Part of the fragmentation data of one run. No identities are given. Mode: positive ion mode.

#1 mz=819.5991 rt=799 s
m/z 819.596,1000 817.573,147 816.632,83 816.550,81 815.638,117 815.598,92 663.421,77 372.234,98 240.084,77 146.116,88.

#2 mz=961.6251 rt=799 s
m/z 961.626,1000 959.674,428 958.655,605 902.614,120 901.599,197 406.192,108 350.137,114 349.128,229 303.124,99 285.108,134.

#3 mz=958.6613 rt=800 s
m/z 958.659,1000 956.636,260 902.618,111 901.610,130 899.631,111 897.597,124 789.481,103 406.184,107 349.130,317 331.116,103.

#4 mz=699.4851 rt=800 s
m/z 699.483,1000 697.578,11 616.443,11 615.447,29 614.878,11 614.446,105 613.443,284 528.410,23 527.403,59 406.246,8.

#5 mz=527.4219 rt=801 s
m/z 527.422,1000 525.276,111 472.365,86 471.356,190 461.413,61 416.298,57 415.295,579 274.123,75 264.268,70 256.266,88.

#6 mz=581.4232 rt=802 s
m/z 581.420,1000 578.449,132 341.212,168 326.307,87 313.181,184 254.072,87 236.033,93 229.106,94 180.101,145 140.142,145.

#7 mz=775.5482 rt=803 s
m/z 775.548,1000 773.594,84 773.537,70 772.613,50 666.428,63 665.421,58 664.403,53 663.407,140 284.265,58 239.092,55.

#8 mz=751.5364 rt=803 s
m/z 751.535,1000 749.513,97 711.383,118 710.380,114 709.382,213 497.306,207 496.290,96 495.290,123 233.077,73 147.122,92.

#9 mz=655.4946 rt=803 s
m/z 655.492,1000 652.497,29 643.937,43 584.590,35 546.475,27 530.401,39 529.350,43 403.221,33 373.232,59 370.225,27.

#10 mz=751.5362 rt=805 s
m/z 751.530,1000 749.591,84 710.388,65 709.375,187 646.396,64 497.309,209 496.305,111 495.295,205 313.275,70 311.261,76.

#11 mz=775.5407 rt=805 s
m/z 775.535,1000 719.455,90 717.531,79 665.420,56 664.409,87 663.403,217 551.287,79 285.099,111 267.086,69 239.088,66.

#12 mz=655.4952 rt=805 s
m/z 655.488,1000 653.635,61 653.584,55 653.465,72 653.423,50 652.543,60 544.522,44 418.256,52 407.279,72 376.255,43.

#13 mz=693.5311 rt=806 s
m/z 693.524,1000 691.648,99 691.466,253 690.635,135 690.513,88 529.250,89 528.248,100 527.248,224 493.262,118 481.273,140.

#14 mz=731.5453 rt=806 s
m/z 731.541,1000 729.692,38 729.566,135 728.630,57 728.582,58 727.569,37 621.352,85 544.921,66 522.399,44 389.235,42.

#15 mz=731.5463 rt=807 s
m/z 731.544,1000 729.567,59 728.697,34 728.600,49 710.569,52 490.317,39 478.280,37 264.264,43 186.128,60 146.119,42.

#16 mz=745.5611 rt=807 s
m/z 745.557,1000 743.558,225 743.518,290 742.713,106 733.473,101 709.378,110 634.439,159 633.428,233 522.315,107 521.310,131.

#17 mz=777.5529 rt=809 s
m/z 777.548,1000 775.533,946 664.409,98 663.404,80 605.403,81 603.397,77 267.089,178 265.072,139 249.074,122 221.082,94.

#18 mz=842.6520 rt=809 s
m/z 842.650,894 786.600,115 785.590,290 733.489,157 673.470,292 568.300,232 567.296,1000 566.287,145 279.087,230 235.090,145.

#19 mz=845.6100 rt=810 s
m/z 845.607,1000 843.647,91 842.650,104 733.487,84 568.300,130 567.297,308 566.287,102 297.098,85 279.086,142 207.099,92.

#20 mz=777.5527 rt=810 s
m/z 777.552,1000 775.633,77 775.535,765 715.516,78 665.410,82 635.506,74 521.304,160 325.180,78 267.087,126 249.074,224.

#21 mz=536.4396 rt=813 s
m/z 536.435,381 475.414,183 474.408,492 444.375,286 260.074,517 254.201,98 214.124,97 197.118,151 196.113,1000 139.136,102.

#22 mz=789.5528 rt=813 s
m/z 789.546,1000 787.592,133 786.580,138 729.524,63 678.425,109 677.424,144 617.397,64 505.256,60 419.275,63 279.086,64.

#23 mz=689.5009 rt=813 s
m/z 689.493,1000 687.519,427 686.547,132 654.511,59 578.370,90 577.372,201 466.253,75 465.242,72 372.231,57 175.132,58.

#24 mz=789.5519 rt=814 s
m/z 789.547,1000 787.592,213 786.584,132 730.522,59 729.521,43 678.444,57 677.423,121 617.402,93 396.418,49 279.084,104.

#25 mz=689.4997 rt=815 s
m/z 689.494,1000 687.513,181 686.531,75 579.384,115 578.373,147 577.366,447 466.247,99 465.243,128 254.059,62 137.048,59.

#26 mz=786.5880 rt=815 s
m/z 786.585,1000 784.572,214 729.517,239 677.421,405 674.462,239 617.396,252 565.297,211 279.088,613 251.096,230 235.097,284.

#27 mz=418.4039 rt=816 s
m/z 418.402,1000 82.780,69.

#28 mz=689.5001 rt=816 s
m/z 689.496,1000 687.512,357 685.354,73 580.385,81 579.389,186 578.371,103 577.369,182 465.240,121 422.367,77 172.116,100.

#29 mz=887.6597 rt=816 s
m/z 887.657,1000 885.625,651 884.626,568 610.272,148 609.271,272 607.283,157 591.263,207 531.246,175 374.161,203 122.095,159.

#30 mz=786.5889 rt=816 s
m/z 786.586,530 730.530,344 729.527,384 678.428,152 677.424,634 617.405,281 297.098,237 280.090,184 279.089,1000 207.102,149.

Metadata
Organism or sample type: Cyanobacteria
MS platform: maXis
Preparation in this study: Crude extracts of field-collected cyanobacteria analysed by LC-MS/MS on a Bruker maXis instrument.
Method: maXis LC-MS/MS
Material: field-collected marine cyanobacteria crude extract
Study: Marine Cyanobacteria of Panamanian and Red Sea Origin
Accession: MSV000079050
